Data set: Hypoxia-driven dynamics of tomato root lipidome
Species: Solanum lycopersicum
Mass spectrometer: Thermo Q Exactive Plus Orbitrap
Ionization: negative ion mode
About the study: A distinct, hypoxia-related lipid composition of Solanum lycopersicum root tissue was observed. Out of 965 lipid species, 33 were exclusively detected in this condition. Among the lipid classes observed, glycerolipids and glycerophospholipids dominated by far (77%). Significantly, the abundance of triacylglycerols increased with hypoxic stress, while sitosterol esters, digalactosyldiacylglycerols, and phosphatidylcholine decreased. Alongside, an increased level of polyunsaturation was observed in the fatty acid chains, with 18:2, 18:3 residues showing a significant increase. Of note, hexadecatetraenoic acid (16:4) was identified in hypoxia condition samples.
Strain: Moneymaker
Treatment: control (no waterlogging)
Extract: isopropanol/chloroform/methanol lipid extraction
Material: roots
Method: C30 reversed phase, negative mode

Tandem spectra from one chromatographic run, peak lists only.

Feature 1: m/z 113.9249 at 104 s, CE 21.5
{"data": [[113.9249,1000],[97.9299,129],[69.9976,121],[68.9943,127]]}

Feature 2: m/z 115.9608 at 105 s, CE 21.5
{"data": [[115.9597,56],[99.9243,1000]]}

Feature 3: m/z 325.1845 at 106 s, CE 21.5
{"data": [[325.2649,5],[325.2463,7],[325.1844,1000],[325.1050,7]]}

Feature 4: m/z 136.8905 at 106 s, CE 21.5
{"data": [[136.8905,1000],[93.0333,77]]}

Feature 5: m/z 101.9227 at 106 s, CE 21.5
{"data": [[101.9227,427],[99.9244,1000]]}

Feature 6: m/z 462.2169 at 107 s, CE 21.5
{"data": [[387.2510,107],[331.7023,93],[265.2175,180],[158.9744,1000],[115.9194,403],[115.0493,95],[100.9325,181],[71.0666,175],[71.0634,191],[71.0587,284]]}

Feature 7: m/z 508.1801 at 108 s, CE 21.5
{"data": [[280.2368,20],[112.9842,1000],[68.9943,67]]}

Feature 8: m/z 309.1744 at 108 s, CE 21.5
{"data": [[309.1745,1000],[291.1968,46],[265.2183,14],[239.1178,6],[233.1545,16],[185.1174,7],[171.1024,14],[99.0075,10],[53.9177,5]]}

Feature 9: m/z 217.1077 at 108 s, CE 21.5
{"data": [[200.8503,184],[199.8504,1000],[184.8894,159],[184.8566,40],[171.1017,203],[156.8938,127],[155.8857,56],[131.9676,36],[116.9270,205],[112.9843,44],[62.9012,30]]}

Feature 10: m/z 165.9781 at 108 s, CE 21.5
{"data": [[165.9781,1000],[150.8333,20],[139.1270,17],[116.9269,28],[69.0633,393]]}

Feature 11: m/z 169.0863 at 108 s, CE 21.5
{"data": [[169.0861,342],[143.9184,32],[136.8417,37],[126.0994,49],[125.0959,1000],[83.0434,32],[70.9236,32],[63.9187,39],[62.0831,36]]}

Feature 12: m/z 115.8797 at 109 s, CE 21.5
{"data": [[99.9243,1000],[69.6128,188]]}

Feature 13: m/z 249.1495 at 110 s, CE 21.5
{"data": [[249.1496,1000],[240.0400,21],[204.9797,24],[112.9843,36],[98.8835,20],[71.0492,23],[70.0137,206]]}

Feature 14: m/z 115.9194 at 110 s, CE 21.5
{"data": [[115.9193,1000],[99.9243,115]]}

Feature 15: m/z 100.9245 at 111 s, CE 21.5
{"data": [[100.9247,1000],[68.8993,265]]}

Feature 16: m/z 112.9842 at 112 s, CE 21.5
{"data": [[112.9842,101],[68.9942,1000]]}

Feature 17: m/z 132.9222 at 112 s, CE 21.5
{"data": [[132.9222,186],[116.9196,48],[115.9193,1000],[100.9322,105]]}

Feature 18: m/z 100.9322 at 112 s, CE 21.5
{"data": [[100.9651,7],[100.9322,1000],[100.9247,207],[100.8959,6],[99.9244,240]]}

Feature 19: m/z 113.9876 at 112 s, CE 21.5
{"data": [[113.9875,175],[97.9298,974],[69.9976,911],[68.9942,1000]]}

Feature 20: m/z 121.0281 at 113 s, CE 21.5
{"data": [[121.0282,1000],[94.0282,36],[75.9918,16]]}

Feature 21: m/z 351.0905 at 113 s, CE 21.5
{"data": [[351.0895,71],[131.9144,1000],[99.9244,315],[96.9588,32],[53.0073,22]]}

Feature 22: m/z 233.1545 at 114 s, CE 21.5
{"data": [[233.2023,7],[233.1544,1000],[233.1050,9],[233.0457,9]]}

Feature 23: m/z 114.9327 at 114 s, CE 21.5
{"data": [[114.9327,1000],[99.9243,934],[97.9299,98],[68.9942,70]]}

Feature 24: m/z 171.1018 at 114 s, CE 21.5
{"data": [[171.1018,1000],[127.1113,40],[127.0753,112],[115.9195,22],[70.0380,121]]}

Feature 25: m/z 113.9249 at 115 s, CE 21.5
{"data": [[113.9249,1000],[97.9299,122],[69.9976,112],[68.9943,130]]}

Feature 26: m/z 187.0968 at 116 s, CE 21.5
{"data": [[187.0969,1000],[159.8932,66],[158.8917,87],[143.8980,69],[142.8969,35],[126.0995,24],[125.0959,395],[122.1435,20],[115.9193,19],[113.9248,79],[99.9241,35],[61.0066,17],[59.0123,22]]}

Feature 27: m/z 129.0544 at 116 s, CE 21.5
{"data": [[129.0547,248],[99.9243,1000],[97.9298,205],[85.0279,211],[84.9837,387],[84.9371,221]]}

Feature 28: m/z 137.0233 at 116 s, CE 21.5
{"data": [[137.0235,1000],[93.0330,934]]}

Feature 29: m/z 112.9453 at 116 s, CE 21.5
{"data": [[68.9942,1000]]}

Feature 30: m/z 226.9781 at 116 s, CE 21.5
{"data": [[201.0109,139],[112.9844,1000],[109.9830,138]]}
